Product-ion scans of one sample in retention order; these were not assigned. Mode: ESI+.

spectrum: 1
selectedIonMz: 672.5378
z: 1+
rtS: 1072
masses: [497.3788, 511.3649, 97.0616, 387.2180, 672.5370, 641.2075, 369.3756, 344.8429, 134.0820, 553.3419, 387.1685, 57.0676, 343.2118, 529.3375, 281.0302, 159.0803, 387.2574, 641.4072, 90.0714, 497.4980, 450.8916, 403.9706, 309.8693, 317.0455, 558.8951, 390.8688]
heights: [999, 810, 666, 475, 448, 414, 375, 296, 292, 266, 260, 238, 219, 218, 181, 109, 88, 88, 75, 57, 52, 52, 46, 46, 45, 31]

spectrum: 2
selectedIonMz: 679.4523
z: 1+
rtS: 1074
masses: [679.4624, 184.0740, 67.0531, 370.3911, 607.3817, 428.1814, 497.3840, 391.2148, 369.3757, 601.2767, 649.4568, 311.2549, 512.3657, 185.0737, 508.3226, 568.2946, 543.3002, 342.3535, 67.0974]
heights: [999, 655, 548, 343, 330, 319, 280, 224, 210, 150, 136, 132, 118, 111, 108, 91, 77, 69, 22]

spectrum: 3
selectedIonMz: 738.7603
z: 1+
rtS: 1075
masses: [369.3830, 370.3861, 313.3185, 517.2746, 425.4429, 597.4785, 497.3809, 311.0070, 314.3241, 58.0625, 73.0639, 365.2192, 214.2510, 609.5237, 468.2731, 592.9650, 130.1573, 607.6837, 426.4450, 131.1626, 347.6757, 669.4362, 517.1389, 215.1479, 717.1002, 603.3908, 725.7939]
heights: [999, 999, 106, 70, 66, 64, 62, 57, 57, 56, 52, 51, 46, 41, 40, 40, 39, 39, 35, 30, 28, 26, 25, 22, 21, 21, 20]

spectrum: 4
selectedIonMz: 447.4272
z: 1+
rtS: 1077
masses: [447.4261, 351.1292, 57.0685, 80.0465, 315.9165, 339.1185, 83.0491, 365.0930, 337.1160, 355.2134, 121.0633, 352.1216, 324.0528, 220.8747, 383.2923, 342.2151, 355.1224, 295.1914, 262.0923, 191.1162, 338.1190, 383.2511, 401.2573, 155.1417, 369.3759, 354.9146, 363.1089, 429.1681, 403.2177, 367.1130, 369.1335, 355.2325, 71.0867, 415.0951, 346.8189, 85.0995]
heights: [999, 309, 159, 80, 77, 75, 73, 69, 65, 51, 50, 46, 42, 42, 41, 39, 38, 37, 36, 36, 36, 35, 35, 32, 28, 25, 23, 23, 22, 22, 21, 21, 20, 19, 17, 17]

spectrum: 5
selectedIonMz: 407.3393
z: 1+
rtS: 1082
masses: [375.1555, 321.3955, 375.1759, 335.9954, 215.0155, 343.9022, 345.2342, 327.2053, 83.0575, 84.9573, 363.2553, 280.8905, 292.9516, 286.8396, 313.2220, 284.8969, 100.1201, 323.8876, 328.9182, 339.2616, 313.3208, 195.9918, 328.9548, 169.0189, 329.2534, 374.9937, 174.8782, 292.8593, 375.2821, 355.2797, 98.0294, 355.2361, 348.8765, 324.8340, 209.1528, 349.1341]
heights: [999, 989, 974, 908, 811, 746, 698, 684, 673, 662, 618, 606, 581, 572, 538, 528, 524, 492, 480, 466, 422, 409, 392, 379, 359, 352, 336, 330, 326, 294, 293, 287, 283, 281, 241, 237]

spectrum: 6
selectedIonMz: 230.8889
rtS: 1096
masses: [230.8901, 198.9384, 198.9839, 213.0044, 199.0211, 156.8910, 84.9560, 108.9773, 136.9456, 186.8980, 84.9647, 88.9481]
heights: [999, 578, 184, 112, 77, 66, 56, 52, 37, 24, 21, 14]

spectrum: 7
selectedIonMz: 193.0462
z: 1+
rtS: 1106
masses: [84.9593, 131.0075, 56.9637, 82.9492, 161.0194, 142.9885, 127.0040, 128.9528, 103.0127, 114.9671, 100.9977, 132.9508, 100.9589, 132.9646, 96.9381, 100.9342, 116.9629, 162.9343, 132.9837, 132.9047, 174.9768, 116.9747, 142.9434, 132.8814, 56.9401, 156.8899, 145.9760, 178.9457, 145.0260, 135.0945, 148.9469, 145.8711, 102.0910]
heights: [999, 272, 148, 105, 102, 100, 96, 96, 84, 82, 77, 76, 75, 67, 66, 63, 57, 52, 52, 48, 47, 47, 44, 42, 42, 36, 33, 29, 27, 26, 25, 25, 24]

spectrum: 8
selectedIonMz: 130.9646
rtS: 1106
masses: [84.9594, 130.9629, 86.9720, 107.9322, 102.9969, 98.9533, 115.9746]
heights: [999, 520, 132, 64, 35, 23, 21]

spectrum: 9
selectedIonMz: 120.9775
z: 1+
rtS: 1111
masses: [88.9520, 75.0018, 93.0129, 72.9865, 89.0178, 59.0060, 102.9946, 84.9596, 103.0366, 88.9796, 56.9426, 88.9073, 59.0284, 74.9299, 90.9950, 92.9009, 91.0322, 77.0158, 72.9361, 62.9835, 60.9855, 86.9514, 63.0026, 93.9719, 79.0504, 76.9967, 107.0734]
heights: [999, 318, 270, 204, 202, 168, 147, 146, 133, 129, 112, 82, 81, 79, 75, 71, 69, 62, 62, 55, 46, 41, 31, 30, 29, 23, 21]

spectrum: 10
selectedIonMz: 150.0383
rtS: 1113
masses: [117.9710, 117.9890, 119.9863, 150.0378, 102.9468, 132.0288, 84.9595, 104.9622, 85.9628, 87.9608, 119.9495, 116.9841, 118.9830, 55.9316, 72.9361, 117.9342, 71.9310, 102.0165, 93.9385]
heights: [999, 915, 833, 490, 351, 306, 264, 257, 175, 169, 159, 87, 77, 52, 45, 42, 41, 41, 23]

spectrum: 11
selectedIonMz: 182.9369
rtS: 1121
masses: [165.0512, 182.9369, 151.0327, 136.9303, 150.9465, 133.0234, 154.9743, 173.9483, 136.9535, 168.9193, 150.9875, 165.0164, 164.9340, 84.9591, 150.9131, 164.9583, 120.9903]
heights: [999, 937, 719, 466, 361, 333, 249, 132, 122, 113, 108, 91, 78, 73, 73, 49, 39]

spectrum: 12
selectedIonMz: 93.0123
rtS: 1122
masses: [93.0129, 75.0014, 63.0005, 90.9950, 74.9615, 75.0364]
heights: [999, 292, 23, 19, 12, 6]

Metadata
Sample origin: Mus musculus
MS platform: 6545 Q-TOF LC/MS
This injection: latitude and longitude as deposited: 40.00 N, 83.02 W; extract: chloroform-methanol-water (1:3:1); treatment: untreated; material: bronchoalveolar lavage fluid; health: healthy
Dataset: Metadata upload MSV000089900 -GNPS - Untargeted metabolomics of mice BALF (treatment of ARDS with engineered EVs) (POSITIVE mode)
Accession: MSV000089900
